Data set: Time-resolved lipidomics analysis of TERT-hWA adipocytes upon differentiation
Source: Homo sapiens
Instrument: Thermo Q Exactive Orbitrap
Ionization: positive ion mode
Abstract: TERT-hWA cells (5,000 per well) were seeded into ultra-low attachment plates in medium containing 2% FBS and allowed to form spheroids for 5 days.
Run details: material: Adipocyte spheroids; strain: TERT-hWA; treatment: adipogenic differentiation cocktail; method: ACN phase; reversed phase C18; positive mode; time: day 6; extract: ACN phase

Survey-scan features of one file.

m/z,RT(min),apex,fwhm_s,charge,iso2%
672.5264,19.99,4.3e4,24,-,-
407.2794,19.99,3.7e4,21,-,-
787.8421,20.04,6.5e4,841,-,-
375.2146,20.04,3.9e4,32,-,-
536.8036,20.08,5.0e4,159,-,-
291.1936,20.08,4.0e4,16,-,-
556.9445,20.13,4.6e4,21,-,-
845.8001,20.13,4.3e4,48,-,-
283.1756,20.13,4.3e4,29,-,-
626.8455,20.17,1.2e5,910,-,-
353.1941,20.17,4.4e4,133,-,-
693.8372,20.17,4.2e4,37,-,-
288.2255,20.21,4.4e4,50,-,-
384.3475,20.21,4.2e4,19,-,-
838.8396,20.26,1.5e5,857,-,-
337.1626,20.26,5.3e4,133,-,-
267.2686,20.26,4.3e4,35,-,-
538.1463,20.26,4.0e4,27,-,-
279.1209,20.30,6.5e4,146,-,-
264.9287,20.35,8.4e4,965,-,-
274.1885,20.39,5.1e4,82,-,-
377.3269,20.39,4.7e4,24,-,-
341.0937,20.39,4.2e4,19,-,-
257.2114,20.39,3.8e4,21,-,-
300.1138,20.44,4.6e4,159,-,-
556.9441,20.44,4.6e4,13,-,-
325.2711,20.44,4.2e4,24,-,-
703.8679,20.44,4.2e4,24,-,-
329.2303,20.48,5.9e4,589,-,-
321.2405,20.48,4.4e4,64,-,-
291.1935,20.48,4.2e4,24,-,-
289.1775,20.48,4.1e4,21,-,-
385.2927,20.52,4.8e4,74,-,-
291.1568,20.52,4.7e4,29,-,-
604.7909,20.57,4.4e4,29,-,-
558.8579,20.61,1.6e5,910,-,-
848.7705,20.61,1.1e5,34,-,-
853.7264,20.61,9.9e4,32,1,-
456.2306,20.61,5.8e4,619,-,-
701.4093,20.61,5.0e4,40,-,-
276.1810,20.66,5.2e4,434,-,-
319.2848,20.66,4.2e4,24,-,-
407.2795,20.66,4.0e4,11,-,-
830.8085,20.70,6.4e4,335,-,-
341.2671,20.70,4.8e4,45,-,-
895.7165,20.75,7.8e4,19,-,-
628.1941,20.75,4.4e4,45,-,-
426.2187,20.75,4.2e4,19,-,-
672.5268,20.75,4.0e4,19,-,-
336.2384,20.75,4.0e4,11,-,-
818.7820,20.79,7.7e4,918,-,-
322.2229,20.79,5.2e4,104,-,-
344.1857,20.79,4.5e4,37,-,-
896.7986,20.83,1.0e5,847,-,-
355.1731,20.83,4.7e4,48,-,-
438.3491,20.83,4.3e4,40,-,-
555.1775,20.83,4.2e4,50,-,-
286.1654,20.83,4.1e4,24,-,-
735.5402,20.88,1.1e5,16,1,-
378.9009,20.88,9.0e4,965,-,-
849.7741,20.88,6.1e4,27,-,-
274.1714,20.88,5.4e4,394,-,-
1032.7739,20.88,5.1e4,175,-,-
489.8769,20.88,4.4e4,13,-,-
688.5217,20.92,3.9e4,24,-,-
694.8332,20.97,1.1e5,868,-,-
796.7401,20.97,8.0e4,19,-,-
400.9034,20.97,5.5e4,64,-,-
635.8805,20.97,5.0e4,74,-,-
563.3713,20.97,4.4e4,27,-,-
432.9188,20.97,4.1e4,19,-,-
279.1938,20.97,4.0e4,37,-,-
801.6950,21.01,6.9e4,21,-,-
615.5809,21.01,4.7e4,64,-,-
252.2173,21.06,5.2e4,221,-,-
300.1810,21.06,5.1e4,29,-,-
556.9442,21.06,5.0e4,34,-,-
601.4720,21.06,5.0e4,50,-,-
291.1570,21.06,4.3e4,21,-,-
305.1722,21.06,4.0e4,21,-,-
964.7862,21.10,7.1e4,836,-,-
326.2544,21.10,5.3e4,141,-,-
286.2745,21.10,4.8e4,74,-,-
285.9649,21.10,4.3e4,42,-,-
693.8369,21.10,4.2e4,29,-,-
400.2975,21.14,4.2e4,16,-,-
462.1472,21.19,7.7e4,175,-,-
538.1645,21.19,5.3e4,191,-,-
367.2102,21.19,4.4e4,19,-,-
283.9733,21.19,4.4e4,21,-,-
257.1748,21.23,4.6e4,34,-,-
613.1839,21.28,5.9e4,45,-,-
276.2174,21.28,5.8e4,809,-,-
320.2436,21.28,5.2e4,346,-,-
590.3981,21.28,4.8e4,32,-,-
301.1633,21.28,4.7e4,66,-,-
353.2303,21.28,4.5e4,19,-,-
665.4618,21.28,4.1e4,35,-,-
439.8726,21.32,5.5e4,56,-,-
291.1936,21.32,4.8e4,35,-,-
348.2023,21.32,4.4e4,16,-,-
833.2425,21.32,4.3e4,32,-,-
684.8043,21.36,8.7e4,908,-,-
638.6570,21.36,4.3e4,16,-,-
457.3503,21.41,4.2e4,35,-,-
341.2669,21.45,4.6e4,64,-,-
283.1756,21.45,4.5e4,19,-,-
923.7478,21.50,1.0e5,13,1,-
810.7533,21.50,7.8e4,77,-,-
288.2254,21.50,4.7e4,42,-,-
384.3473,21.50,4.6e4,27,-,-
954.7568,21.50,4.5e4,40,-,-
448.3510,21.50,4.5e4,21,-,-
287.9619,21.54,5.3e4,13,-,-
562.5209,21.54,5.0e4,40,-,-
391.2582,21.54,3.9e4,50,-,-
393.2885,21.59,1.0e5,183,-,-
352.2340,21.59,4.8e4,37,-,-
263.0819,21.59,4.6e4,35,-,-
339.1784,21.59,3.9e4,19,-,-
616.8166,21.63,1.1e5,916,-,-
344.1857,21.63,4.4e4,21,-,-
897.7314,21.67,6.8e4,13,-,-
421.8890,21.67,4.8e4,101,-,-
431.9180,21.72,1.1e5,953,-,-
567.8928,21.72,6.6e4,852,-,-
672.5265,21.72,4.8e4,42,-,-
886.7690,21.76,5.9e4,199,-,-
300.1138,21.81,5.1e4,83,-,-
463.1314,21.81,4.2e4,21,-,-
855.7419,21.85,1.4e5,16,1,-
850.7861,21.85,1.4e5,19,1,-
273.1390,21.90,5.0e4,98,-,-
409.2719,21.94,5.1e4,29,-,-
306.9435,21.94,4.4e4,21,-,-
626.2127,21.98,6.1e4,349,-,-
306.2427,21.98,6.0e4,919,-,-
845.8006,22.03,5.4e4,75,-,-
448.3509,22.03,4.8e4,40,-,-
305.1722,22.03,4.4e4,42,-,-
279.1938,22.03,4.3e4,19,-,-
651.8676,22.07,1.0e5,894,-,-
829.7267,22.07,7.7e4,16,-,-
672.7783,22.07,4.2e4,45,-,-
339.1784,22.07,4.2e4,21,-,-
824.7698,22.12,7.3e4,13,-,-
429.3195,22.12,5.9e4,303,-,-
820.7790,22.12,5.5e4,605,-,-
295.9428,22.12,5.3e4,388,-,-
604.7909,22.12,4.8e4,29,-,-
283.1754,22.12,4.7e4,27,-,-
257.2114,22.12,4.5e4,24,-,-
348.2020,22.12,4.3e4,29,-,-
288.2254,22.16,4.4e4,24,-,-
1032.7733,22.16,4.3e4,24,-,-
274.1714,22.21,6.5e4,96,-,-
258.2069,22.25,5.9e4,625,-,-
310.2006,22.30,6.3e4,144,-,-
319.2846,22.30,4.5e4,51,-,-
614.8196,22.34,1.5e5,918,-,-
377.2690,22.34,5.0e4,43,-,-
464.2937,22.34,4.9e4,157,-,-
359.8592,22.34,4.6e4,19,-,-
330.2641,22.38,5.1e4,117,-,-
322.2955,22.38,5.0e4,19,-,-
674.7754,22.38,4.5e4,48,-,-
310.9133,22.43,6.1e4,799,-,-
287.9619,22.43,5.8e4,61,-,-
341.0938,22.43,4.9e4,45,-,-
701.4093,22.48,4.1e4,16,-,-
555.1775,22.52,5.4e4,101,-,-
379.2531,22.56,5.2e4,167,-,-
635.8801,22.56,4.7e4,61,-,-
301.1636,22.61,5.3e4,32,-,-
327.3819,22.61,5.1e4,181,-,-
257.1748,22.61,4.7e4,24,-,-
268.1547,22.65,5.4e4,43,-,-
556.9441,22.65,5.0e4,83,-,-
439.8723,22.65,4.7e4,88,-,-
363.9303,22.70,1.0e5,921,-,-
367.2102,22.70,5.1e4,53,-,-
305.1722,22.70,4.3e4,45,-,-
909.7897,22.74,8.3e4,34,-,-
441.2107,22.74,5.1e4,45,-,-
904.8337,22.78,8.6e4,40,-,-
308.9406,22.78,5.4e4,104,-,-
638.6571,22.78,4.7e4,26,-,-
604.7905,22.83,4.3e4,19,-,-
252.0506,22.87,4.5e4,13,-,-
307.1521,22.87,4.5e4,16,-,-
583.8800,22.92,1.4e5,910,-,-
905.8362,22.92,6.1e4,29,-,-
910.7934,22.92,5.6e4,26,-,-
339.1783,22.92,4.8e4,24,-,-
682.8072,22.96,1.3e5,908,-,-
297.2792,22.96,5.0e4,37,-,-
407.2798,22.96,4.8e4,45,-,-
384.3476,22.96,4.5e4,26,-,-
563.3709,23.01,5.1e4,154,-,-
538.8005,23.05,5.8e4,236,-,-
